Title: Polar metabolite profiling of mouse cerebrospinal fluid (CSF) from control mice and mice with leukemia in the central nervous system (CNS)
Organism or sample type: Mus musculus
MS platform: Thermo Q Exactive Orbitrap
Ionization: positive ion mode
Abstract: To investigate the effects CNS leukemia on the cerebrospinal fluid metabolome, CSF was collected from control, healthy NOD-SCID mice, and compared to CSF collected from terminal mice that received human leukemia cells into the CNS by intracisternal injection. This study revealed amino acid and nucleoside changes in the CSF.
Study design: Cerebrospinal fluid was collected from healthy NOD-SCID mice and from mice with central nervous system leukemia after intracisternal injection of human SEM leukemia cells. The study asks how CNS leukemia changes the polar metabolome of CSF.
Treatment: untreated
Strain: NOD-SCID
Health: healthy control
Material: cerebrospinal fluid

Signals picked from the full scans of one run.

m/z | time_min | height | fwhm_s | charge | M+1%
234.133 | 4.05 | 4.1e5 | 41 | - | -
173.057 | 4.05 | 3.9e5 | 16 | - | -
232.027 | 4.05 | 2.5e5 | 17 | - | -
197.128 | 4.05 | 2.2e5 | 19 | - | -
110.060 | 4.05 | 2.0e5 | 54 | - | -
112.087 | 4.05 | 1.3e5 | 17 | - | -
228.098 | 4.05 | 1.3e5 | 10 | - | -
104.070 | 4.08 | 2.3e6 | 33 | 1 | 5
230.065 | 4.08 | 1.8e6 | 22 | - | -
252.107 | 4.08 | 1.3e6 | 25 | - | -
172.052 | 4.08 | 6.3e5 | 16 | - | -
172.054 | 4.08 | 5.9e5 | 6 | - | -
257.090 | 4.08 | 5.6e5 | 62 | - | -
257.062 | 4.08 | 5.0e5 | 65 | - | -
421.316 | 4.08 | 2.2e5 | 13 | - | -
257.058 | 4.08 | 2.1e5 | 11 | - | -
215.055 | 4.08 | 1.8e5 | 17 | - | -
194.044 | 4.08 | 1.8e5 | 27 | - | -
284.060 | 4.08 | 1.7e5 | 25 | - | -
341.097 | 4.11 | 6.7e5 | 74 | - | -
352.065 | 4.11 | 2.4e5 | 19 | - | -
198.057 | 4.11 | 1.8e5 | 13 | - | -
218.065 | 4.11 | 1.8e5 | 55 | - | -
250.037 | 4.11 | 1.6e5 | 17 | - | -
301.139 | 4.13 | 2.8e5 | 24 | - | -
227.066 | 4.13 | 2.4e5 | 41 | - | -
259.128 | 4.13 | 2.1e5 | 40 | - | -
172.001 | 4.13 | 1.9e5 | 11 | - | -
168.113 | 4.16 | 1.9e5 | 24 | - | -
245.149 | 4.16 | 1.8e5 | 59 | - | -
184.206 | 4.16 | 1.5e5 | 21 | - | -
256.966 | 4.16 | 1.4e5 | 48 | - | -
394.352 | 4.16 | 1.4e5 | 16 | - | -
339.070 | 4.16 | 1.3e5 | 13 | - | -
138.055 | 4.18 | 1.8e6 | 17 | 1 | 8
74.060 | 4.18 | 1.7e6 | 16 | - | -
81.045 | 4.18 | 1.3e6 | 100 | - | -
206.083 | 4.18 | 3.4e5 | 29 | - | -
247.081 | 4.18 | 3.2e5 | 59 | - | -
380.097 | 4.18 | 2.4e5 | 25 | - | -
208.108 | 4.18 | 1.6e5 | 10 | - | -
260.083 | 4.18 | 1.2e5 | 19 | - | -
282.060 | 4.21 | 4.1e5 | 27 | - | -
112.050 | 4.21 | 2.7e5 | 25 | - | -
231.069 | 4.21 | 2.0e5 | 22 | - | -
302.070 | 4.21 | 1.7e5 | 14 | - | -
298.102 | 4.21 | 1.5e5 | 24 | - | -
189.123 | 4.21 | 1.4e5 | 16 | - | -
108.068 | 4.21 | 1.3e5 | 19 | - | -
384.149 | 4.21 | 1.3e5 | 19 | - | -
185.044 | 4.24 | 4.5e5 | 19 | - | -
145.088 | 4.24 | 2.7e5 | 22 | - | -
214.118 | 4.24 | 2.3e5 | 46 | - | -
265.081 | 4.24 | 1.9e5 | 24 | - | -
228.092 | 4.24 | 1.8e5 | 38 | - | -
289.102 | 4.24 | 1.5e5 | 10 | - | -
250.118 | 4.24 | 1.5e5 | 13 | - | -
324.070 | 4.24 | 1.4e5 | 10 | - | -
339.116 | 4.24 | 1.3e5 | 6 | - | -
203.055 | 4.26 | 1.5e6 | 25 | 1 | 9
143.075 | 4.26 | 1.1e6 | 10 | - | -
242.065 | 4.26 | 7.2e5 | 57 | - | -
300.071 | 4.26 | 5.5e5 | 32 | - | -
222.079 | 4.26 | 3.3e5 | 48 | - | -
126.066 | 4.26 | 3.0e5 | 27 | - | -
306.118 | 4.26 | 1.3e5 | 11 | - | -
271.092 | 4.29 | 9.4e5 | 48 | - | -
143.089 | 4.29 | 6.1e5 | 19 | - | -
445.945 | 4.29 | 4.7e5 | 68 | - | -
355.074 | 4.29 | 4.6e5 | 14 | - | -
331.129 | 4.29 | 3.5e5 | 13 | - | -
180.077 | 4.29 | 2.2e5 | 25 | - | -
446.018 | 4.29 | 1.7e5 | 17 | - | -
134.117 | 4.29 | 1.2e5 | 13 | - | -
143.128 | 4.32 | 4.2e5 | 14 | - | -
201.123 | 4.32 | 3.7e5 | 27 | - | -
362.107 | 4.32 | 2.3e5 | 81 | - | -
143.093 | 4.32 | 2.3e5 | 17 | - | -
80.049 | 4.32 | 1.9e5 | 48 | - | -
358.112 | 4.32 | 1.7e5 | 48 | - | -
184.096 | 4.32 | 1.6e5 | 73 | - | -
108.064 | 4.32 | 1.4e5 | 19 | - | -
116.107 | 4.32 | 1.4e5 | 59 | - | -
272.112 | 4.32 | 1.2e5 | 13 | - | -
841.948 | 4.34 | 8.0e5 | 52 | 1 | 53
303.070 | 4.34 | 7.8e5 | 24 | - | -
143.072 | 4.34 | 3.5e5 | 16 | - | -
320.096 | 4.34 | 1.3e5 | 13 | - | -
428.950 | 4.34 | 1.3e5 | 16 | - | -
272.123 | 4.34 | 1.2e5 | 51 | - | -
287.075 | 4.37 | 8.6e5 | 16 | - | -
143.037 | 4.37 | 4.8e5 | 11 | - | -
262.201 | 4.37 | 4.7e5 | 13 | - | -
112.063 | 4.37 | 2.0e5 | 27 | - | -
143.071 | 4.37 | 1.7e5 | 19 | - | -
313.119 | 4.37 | 1.5e5 | 16 | - | -
94.052 | 4.37 | 1.4e5 | 25 | - | -
82.052 | 4.37 | 1.4e5 | 36 | - | -
144.078 | 4.40 | 1.6e6 | 21 | - | -
157.049 | 4.40 | 6.2e5 | 16 | - | -
